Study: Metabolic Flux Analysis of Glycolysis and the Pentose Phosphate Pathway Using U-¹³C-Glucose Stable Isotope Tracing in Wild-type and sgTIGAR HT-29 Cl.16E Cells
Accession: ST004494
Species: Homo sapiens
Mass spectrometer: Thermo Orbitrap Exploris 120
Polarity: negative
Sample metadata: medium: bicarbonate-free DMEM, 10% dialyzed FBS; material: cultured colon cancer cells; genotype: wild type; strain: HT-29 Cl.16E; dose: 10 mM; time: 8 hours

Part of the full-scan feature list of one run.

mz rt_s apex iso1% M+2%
355.1180 159 1.9e5 16 -
399.1608 159 1.9e5 24 -
114.0561 159 1.8e5 - -
201.0255 160 1.3e6 - -
233.0865 160 5.6e5 15 -
230.1251 160 2.6e5 - -
217.0030 160 1.3e6 7 -
222.0983 160 1.0e6 13 -
134.0472 160 2.1e5 - -
112.0517 160 3.2e5 - -
258.0750 160 6.5e5 10 34
223.0200 160 2.8e5 - -
285.0939 160 2.2e5 - -
357.0615 160 2.0e5 24 -
387.0261 161 2.8e5 - -
209.1149 161 2.1e5 - -
131.0907 161 3.0e5 - -
164.0717 162 3.9e5 - -
128.0354 162 2.9e5 - -
236.9799 162 2.1e5 - -
116.9725 163 1.9e5 - -
128.0354 163 5.3e5 - -
119.9470 164 2.9e5 - -
134.8947 164 2.8e5 - -
217.0030 165 1.0e6 - -
128.0354 165 6.7e5 8 10
149.0471 165 2.0e5 - -
230.0468 165 1.7e6 9 5
283.1621 165 2.8e5 - -
312.0500 165 1.9e5 - -
290.0555 165 2.0e5 - -
319.0768 166 1.2e6 11 10
128.0354 166 6.2e5 9 -
150.0396 166 2.0e5 - -
151.0612 166 2.0e5 - -
207.9995 166 1.8e5 - -
233.0214 166 1.6e6 - -
206.0024 166 4.8e5 - -
394.0529 166 2.5e5 - -
100.0404 166 2.5e5 - -
143.9914 166 2.5e5 - -
476.0561 166 1.9e5 - -
92.0345 167 1.7e6 - -
217.0030 167 1.1e6 - -
143.9915 167 2.9e5 - -
171.9470 168 6.0e5 - -
164.0717 168 4.4e5 - -
260.0574 168 4.1e5 7 -
263.0675 168 2.4e5 - -
80.9168 168 2.6e5 - -
191.0552 168 4.7e5 - -
174.9569 168 4.2e5 - -
112.0517 168 3.5e5 - -
173.9624 168 2.1e5 - -
78.9189 169 6.6e5 - -
80.9168 169 1.0e6 - -
190.0460 169 1.9e5 - -
168.9894 169 2.6e5 - -
247.0136 169 2.1e5 - -
146.9831 169 2.1e5 - -
118.0308 169 4.6e5 - -
90.0188 170 4.6e5 - -
114.0244 170 2.5e5 - -
203.0448 170 1.8e5 - -
80.9168 170 1.8e6 - -
189.0487 170 1.2e6 - -
221.0123 170 3.9e5 - -
173.9626 170 3.3e5 - -
163.8965 170 2.8e5 - -
176.9727 170 2.1e5 - -
249.9882 170 2.1e5 - -
445.1407 170 1.9e5 - -
78.9189 170 1.9e6 - -
300.0275 170 6.1e5 - -
281.0990 170 4.9e5 - -
94.0387 170 4.3e5 - -
135.0677 170 4.2e5 - -
243.9681 170 3.5e5 - -
120.0316 170 2.7e5 - -
322.0096 170 2.6e5 - -
275.0209 170 2.1e5 - -
428.0752 170 1.8e5 - -
316.1209 171 1.7e6 15 -
203.0866 171 1.1e6 - -
276.0620 171 7.1e5 - -
87.0088 171 6.2e5 - -
201.0710 171 5.1e5 22 -
165.8944 171 3.2e5 - -
320.0115 171 2.9e5 - -
134.0472 171 2.9e5 - -
219.1006 171 2.9e5 - -
278.0592 171 2.4e5 - -
442.1306 171 1.9e5 - -
459.1960 171 1.4e6 19 -
319.1310 171 1.3e6 15 -
71.0139 171 9.8e5 - -
226.0892 171 6.4e5 - -
298.0296 171 5.7e5 - -
244.0998 171 2.6e5 - -
445.1999 171 2.5e5 - -
